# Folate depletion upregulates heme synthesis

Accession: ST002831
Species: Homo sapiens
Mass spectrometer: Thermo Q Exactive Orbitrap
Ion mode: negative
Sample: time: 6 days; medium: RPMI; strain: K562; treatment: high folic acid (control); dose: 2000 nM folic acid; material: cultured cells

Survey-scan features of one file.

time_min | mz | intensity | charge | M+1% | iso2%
10.77 | 274.025 | 4.4e5 | 1 | 12 | 48
10.77 | 247.026 | 3.5e5 | - | - | -
10.77 | 311.052 | 3.4e5 | - | - | -
10.77 | 133.019 | 3.2e5 | - | - | -
10.77 | 193.035 | 2.8e5 | - | - | -
10.77 | 71.014 | 2.7e5 | - | - | -
10.77 | 291.016 | 2.1e5 | - | - | -
10.77 | 422.038 | 2.0e5 | - | - | -
10.77 | 198.986 | 1.9e5 | - | - | -
10.77 | 355.016 | 1.9e5 | - | - | -
10.77 | 105.023 | 1.8e5 | - | - | -
10.77 | 611.147 | 1.6e5 | - | - | -
10.77 | 276.041 | 1.4e5 | - | - | -
10.77 | 308.992 | 1.3e5 | - | - | -
10.77 | 453.011 | 1.3e5 | 1 | 19 | -
10.77 | 316.937 | 1.2e5 | - | - | -
10.77 | 522.054 | 1.2e5 | - | - | -
10.77 | 72.993 | 1.2e5 | - | - | -
10.77 | 386.969 | 1.1e5 | - | - | -
10.77 | 430.959 | 1.1e5 | - | - | -
10.77 | 378.048 | 1.1e5 | - | - | -
10.77 | 477.033 | 1.0e5 | - | - | -
10.77 | 314.905 | 9.4e4 | - | - | -
10.77 | 290.020 | 8.3e4 | - | - | -
10.77 | 277.056 | 7.8e4 | - | - | -
10.79 | 277.037 | 3.9e5 | 1 | 8 | -
10.79 | 429.047 | 1.8e5 | - | - | -
10.79 | 371.017 | 1.2e5 | - | - | -
10.81 | 186.004 | 5.0e5 | - | - | -
10.81 | 306.046 | 4.5e5 | - | - | -
10.81 | 320.030 | 2.7e5 | - | - | -
10.81 | 133.009 | 2.4e5 | - | - | -
10.81 | 386.054 | 1.9e5 | - | - | -
10.81 | 376.029 | 1.8e5 | - | - | -
10.81 | 327.027 | 1.7e5 | - | - | -
10.81 | 445.019 | 1.5e5 | - | - | -
10.81 | 216.928 | 1.2e5 | - | - | -
10.81 | 303.036 | 1.2e5 | - | - | -
10.81 | 246.030 | 9.4e4 | - | - | -
10.81 | 154.999 | 9.3e4 | - | - | -
10.81 | 506.047 | 8.3e4 | - | - | -
10.81 | 403.032 | 8.0e4 | - | - | -
10.83 | 299.015 | 2.7e5 | - | - | -
10.83 | 507.042 | 2.6e5 | 1 | 28 | -
10.83 | 347.002 | 2.3e5 | - | - | -
10.83 | 293.068 | 2.2e5 | - | - | -
10.83 | 346.042 | 1.9e5 | - | - | -
10.83 | 647.917 | 8.1e4 | - | - | -
10.83 | 424.090 | 8.0e4 | - | - | -
10.85 | 201.038 | 5.3e5 | - | - | -
10.85 | 277.032 | 4.9e5 | - | - | -
10.85 | 359.120 | 4.3e5 | 1 | 15 | -
10.85 | 282.026 | 3.3e5 | - | - | -
10.85 | 367.105 | 3.3e5 | - | - | -
10.85 | 194.946 | 3.0e5 | - | - | -
10.85 | 313.020 | 2.8e5 | 1 | 16 | -
10.85 | 176.936 | 2.7e5 | - | - | -
10.85 | 312.463 | 2.6e5 | 2 | 24 | -
10.85 | 192.051 | 2.4e5 | - | - | -
10.85 | 356.999 | 2.0e5 | - | - | -
10.85 | 226.035 | 1.7e5 | - | - | -
10.85 | 236.041 | 1.6e5 | - | - | -
10.85 | 174.947 | 1.6e5 | - | - | -
10.85 | 509.095 | 1.5e5 | - | - | -
10.85 | 397.062 | 1.4e5 | - | - | -
10.85 | 174.041 | 1.3e5 | - | - | -
10.85 | 360.944 | 1.3e5 | - | - | -
10.85 | 358.041 | 1.3e5 | 1 | 37 | -
10.85 | 305.052 | 1.3e5 | - | - | -
10.85 | 496.057 | 1.2e5 | - | - | -
10.85 | 283.029 | 1.2e5 | - | - | -
10.85 | 475.030 | 1.2e5 | - | - | -
10.85 | 275.040 | 1.2e5 | - | - | -
10.85 | 432.095 | 1.1e5 | - | - | -
10.85 | 255.051 | 1.1e5 | - | - | -
10.85 | 254.913 | 9.7e4 | - | - | -
10.85 | 205.052 | 9.0e4 | - | - | -
10.85 | 234.062 | 9.0e4 | - | - | -
10.85 | 113.024 | 8.8e4 | - | - | -
10.85 | 328.031 | 8.7e4 | - | - | -
10.85 | 319.031 | 8.5e4 | - | - | -
10.85 | 257.041 | 8.2e4 | - | - | -
10.87 | 445.053 | 6.1e5 | 1 | 14 | -
10.87 | 230.030 | 2.2e5 | - | - | -
10.87 | 278.051 | 1.9e5 | - | - | -
10.87 | 285.018 | 1.9e5 | - | - | -
10.87 | 394.080 | 1.7e5 | - | - | -
10.87 | 335.062 | 7.9e4 | - | - | -
10.88 | 353.036 | 7.1e5 | 1 | 11 | 10
10.88 | 353.507 | 6.1e5 | 2 | 35 | -
10.88 | 146.009 | 4.8e5 | - | - | -
10.88 | 125.024 | 4.7e5 | - | - | -
10.88 | 318.046 | 3.5e5 | - | - | -
10.88 | 141.019 | 3.3e5 | - | - | -
10.88 | 154.014 | 2.8e5 | - | - | -
10.88 | 87.009 | 2.2e5 | - | - | -
10.88 | 245.030 | 2.2e5 | - | - | -
10.88 | 279.035 | 2.2e5 | - | - | -
10.88 | 159.030 | 2.1e5 | - | - | -
10.88 | 290.051 | 2.1e5 | - | - | -
10.88 | 272.041 | 1.6e5 | - | - | -
10.88 | 338.073 | 1.6e5 | - | - | -
10.88 | 317.062 | 1.5e5 | - | - | -
10.88 | 342.522 | 1.4e5 | - | - | -
10.88 | 288.036 | 1.3e5 | - | - | -
10.88 | 360.057 | 1.3e5 | - | - | -
10.88 | 334.041 | 1.2e5 | - | - | -
10.88 | 220.179 | 1.2e5 | - | - | -
10.88 | 351.074 | 1.2e5 | - | - | -
10.88 | 145.062 | 1.1e5 | - | - | -
10.88 | 177.040 | 9.8e4 | - | - | -
10.88 | 300.036 | 9.6e4 | - | - | -
10.88 | 264.072 | 8.2e4 | - | - | -
10.88 | 421.042 | 8.2e4 | - | - | -
10.88 | 256.046 | 8.2e4 | - | - | -
10.88 | 156.030 | 8.0e4 | - | - | -
10.88 | 215.019 | 7.9e4 | - | - | -
10.90 | 467.045 | 1.7e5 | - | - | -
10.90 | 263.040 | 9.7e4 | - | - | -
10.90 | 361.496 | 9.5e4 | - | - | -
10.92 | 157.014 | 8.0e5 | - | - | -
10.92 | 349.022 | 4.6e5 | 1 | 11 | -
10.92 | 394.067 | 4.4e5 | - | - | -
10.92 | 235.013 | 4.3e5 | - | - | -
10.92 | 625.935 | 3.7e5 | 1 | 27 | 20
10.92 | 247.046 | 3.5e5 | - | - | -
10.92 | 210.041 | 3.3e5 | - | - | -
10.92 | 535.036 | 3.2e5 | 1 | 16 | -
10.92 | 119.035 | 1.9e5 | - | - | -
10.92 | 252.490 | 1.8e5 | - | - | -
10.92 | 460.053 | 1.8e5 | 1 | 23 | -
10.92 | 348.026 | 1.4e5 | - | - | -
10.92 | 724.001 | 1.4e5 | - | - | -
10.92 | 377.013 | 9.3e4 | - | - | -
10.92 | 262.056 | 8.9e4 | - | - | -
10.92 | 537.054 | 8.7e4 | - | - | -
10.92 | 323.079 | 8.5e4 | - | - | -
10.92 | 292.067 | 8.3e4 | - | - | -
10.92 | 270.025 | 7.8e4 | - | - | -
10.94 | 549.937 | 2.3e5 | 1 | 23 | 21
10.94 | 248.041 | 1.1e5 | - | - | -
10.94 | 346.056 | 1.0e5 | - | - | -
10.95 | 545.967 | 8.0e5 | 1 | 22 | 10
10.95 | 524.961 | 3.5e5 | 2 | 42 | -
10.95 | 528.458 | 3.2e5 | 1 | 25 | -
10.95 | 117.019 | 3.0e5 | - | - | -
10.95 | 135.023 | 2.5e5 | - | - | -
10.95 | 781.461 | 1.8e5 | 2 | 60 | -
10.95 | 497.054 | 1.5e5 | - | - | -
10.95 | 204.051 | 1.4e5 | - | - | -
10.95 | 228.015 | 1.4e5 | - | - | -
10.95 | 270.033 | 1.3e5 | - | - | -
10.95 | 203.067 | 1.2e5 | - | - | -
10.95 | 161.009 | 1.2e5 | - | - | -
10.95 | 264.976 | 1.2e5 | - | - | -
10.95 | 126.499 | 9.0e4 | - | - | -
10.95 | 74.994 | 8.2e4 | - | - | -
10.97 | 561.947 | 4.4e5 | 1 | 12 | -
10.97 | 271.464 | 2.8e5 | - | - | -
10.99 | 90.971 | 7.1e5 | - | - | -
10.99 | 157.123 | 4.2e5 | - | - | -
10.99 | 505.949 | 3.4e5 | - | - | -
10.99 | 426.982 | 3.4e5 | 1 | 13 | -
10.99 | 261.025 | 2.6e5 | - | - | -
10.99 | 415.036 | 2.5e5 | - | - | -
10.99 | 505.956 | 2.5e5 | - | - | -
10.99 | 88.988 | 2.4e5 | - | - | -
10.99 | 535.947 | 2.2e5 | - | - | -
10.99 | 158.925 | 2.1e5 | - | - | -
10.99 | 355.979 | 1.9e5 | - | - | -
10.99 | 792.049 | 1.5e5 | - | - | -
10.99 | 118.014 | 1.5e5 | - | - | -
10.99 | 129.092 | 1.2e5 | - | - | -
10.99 | 554.492 | 9.5e4 | - | - | -
10.99 | 583.915 | 9.2e4 | - | - | -
10.99 | 518.973 | 8.9e4 | - | - | -
10.99 | 408.881 | 8.3e4 | - | - | -
11.03 | 305.062 | 3.1e5 | - | - | -
11.03 | 546.502 | 2.6e5 | 2 | 71 | -
11.03 | 219.014 | 2.6e5 | - | - | -
11.03 | 244.961 | 1.6e5 | - | - | -
11.03 | 367.486 | 1.6e5 | 2 | 49 | -
11.03 | 134.988 | 1.4e5 | - | - | -
11.03 | 587.030 | 1.3e5 | 1 | 19 | -
11.03 | 135.012 | 1.2e5 | - | - | -
11.03 | 465.476 | 8.1e4 | - | - | -
11.03 | 483.022 | 8.0e4 | - | - | -
11.03 | 93.034 | 8.0e4 | - | - | -
11.05 | 271.999 | 2.1e5 | - | - | -
11.05 | 493.071 | 8.1e4 | - | - | -
11.06 | 735.982 | 3.3e5 | 1 | 30 | -
11.06 | 438.982 | 2.2e5 | - | - | -
11.06 | 228.996 | 2.1e5 | - | - | -
11.06 | 229.035 | 1.5e5 | - | - | -
11.06 | 207.004 | 1.0e5 | - | - | -
11.06 | 751.963 | 9.7e4 | - | - | -
11.06 | 211.001 | 7.7e4 | - | - | -
11.10 | 247.009 | 3.2e5 | - | - | -
11.10 | 308.978 | 2.5e5 | - | - | -
11.10 | 171.041 | 1.8e5 | - | - | -
